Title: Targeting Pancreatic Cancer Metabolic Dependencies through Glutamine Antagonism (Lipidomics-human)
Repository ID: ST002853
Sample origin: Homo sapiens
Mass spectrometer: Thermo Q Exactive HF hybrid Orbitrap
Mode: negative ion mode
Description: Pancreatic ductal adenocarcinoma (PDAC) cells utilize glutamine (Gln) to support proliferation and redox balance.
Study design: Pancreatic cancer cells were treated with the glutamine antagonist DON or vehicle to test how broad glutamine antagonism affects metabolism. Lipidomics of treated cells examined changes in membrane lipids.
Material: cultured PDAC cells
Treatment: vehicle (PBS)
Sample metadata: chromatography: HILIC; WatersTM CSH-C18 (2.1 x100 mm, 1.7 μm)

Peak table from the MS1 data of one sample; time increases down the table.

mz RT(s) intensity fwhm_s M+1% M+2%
173.9569 929 2.0e4 12 - -
126.9036 932 2.2e4 28 - -
121.4895 932 2.2e4 8 - -
121.5351 933 2.1e4 21 - -
94.9915 935 7.2e4 8 - -
285.0397 935 3.0e4 15 16 -
173.9565 936 2.0e4 29 - -
94.9631 938 6.6e4 28 - -
94.9964 938 6.0e4 13 - -
90.9861 938 5.4e4 35 - -
121.5358 938 2.2e4 11 - -
76.9812 938 1.8e4 22 - -
422.0864 939 3.5e4 18 19 -
150.9374 939 2.0e4 17 - -
77.7574 939 1.8e4 10 - -
90.9549 940 4.8e4 10 - -
192.9189 940 2.7e4 21 - -
91.0054 940 1.9e4 25 - -
152.9164 942 3.3e4 74 - -
235.9528 942 2.3e4 189 - -
114.9351 943 3.2e4 40 - -
165.0184 943 2.0e4 57 - -
118.9408 945 4.6e4 76 - -
121.4927 949 2.0e4 13 - -
172.9164 950 1.8e4 13 - -
77.7801 950 1.8e4 18 - -
90.9550 952 5.0e4 17 - -
74.9927 952 3.2e4 84 - -
162.9592 952 3.0e4 56 - -
313.9301 952 2.5e4 182 - -
121.4914 952 2.2e4 18 - -
112.0504 953 1.8e4 60 - -
114.9362 954 4.5e4 68 - -
134.0459 954 3.0e4 60 - -
192.9194 954 2.5e4 7 - -
173.9569 954 2.1e4 31 - -
94.9915 956 7.9e4 20 - -
94.9960 956 5.7e4 22 - -
121.4898 960 2.1e4 7 - -
121.5337 960 1.9e4 7 - -
114.9365 961 3.3e4 12 - -
121.5350 963 2.1e4 11 - -
150.9374 963 2.0e4 21 - -
121.4916 964 2.0e4 10 - -
579.0253 967 9.8e4 15 17 5
111.0187 967 2.7e4 18 - -
121.5375 967 2.0e4 8 - -
121.4934 967 1.8e4 11 - -
121.5385 970 2.1e4 14 - -
152.9169 971 2.6e4 33 - -
112.9846 971 1.9e4 11 - -
165.0186 971 1.8e4 94 - -
90.9544 972 5.2e4 19 - -
114.9356 972 4.0e4 23 - -
172.9161 972 1.8e4 23 - -
121.5392 974 2.1e4 15 - -
121.4948 974 2.0e4 12 - -
111.0076 974 1.9e4 47 - -
173.9566 974 1.8e4 11 - -
121.4952 978 1.8e4 7 - -
111.0076 979 1.8e4 35 - -
112.9844 981 2.3e4 78 - -
114.9364 982 3.1e4 10 - -
77.7574 984 1.8e4 7 - -
114.9366 985 4.8e4 15 - -
328.0455 988 2.7e4 25 21 -
204.9311 988 2.3e4 78 - -
121.4915 988 2.0e4 18 - -
94.9959 990 5.5e4 12 - -
90.9857 990 5.4e4 12 - -
121.5355 992 2.1e4 17 - -
121.4899 992 1.9e4 10 - -
107.9329 995 6.5e4 119 - -
150.9368 995 2.9e4 71 - -
152.9257 996 2.9e4 248 - -
114.9348 999 2.8e4 15 - -
121.0283 999 1.8e4 57 - -
134.0459 1000 2.6e4 64 - -
90.9548 1001 5.5e4 17 - -
192.9190 1001 3.2e4 109 - -
94.9964 1004 5.7e4 26 - -
90.9861 1004 5.5e4 15 - -
114.9356 1007 3.5e4 26 - -
173.9570 1007 2.0e4 32 - -
96.9761 1010 6.7e4 47 - -
121.5356 1010 2.1e4 21 - -
121.4909 1010 2.0e4 19 - -
152.9171 1011 2.7e4 8 - -
125.8983 1013 2.3e4 7 - -
121.5341 1014 2.1e4 8 - -
90.9544 1015 5.3e4 7 - -
117.9275 1015 5.3e4 144 - -
162.9592 1018 4.1e4 73 - -
152.9265 1018 2.6e4 17 - -
121.4917 1020 2.1e4 11 - -
77.7803 1020 1.8e4 7 - -
125.8987 1022 4.2e4 7 - -
121.5361 1025 2.1e4 7 - -
240.0506 1027 7.6e4 14 11 -
379.9902 1027 2.3e4 14 - -
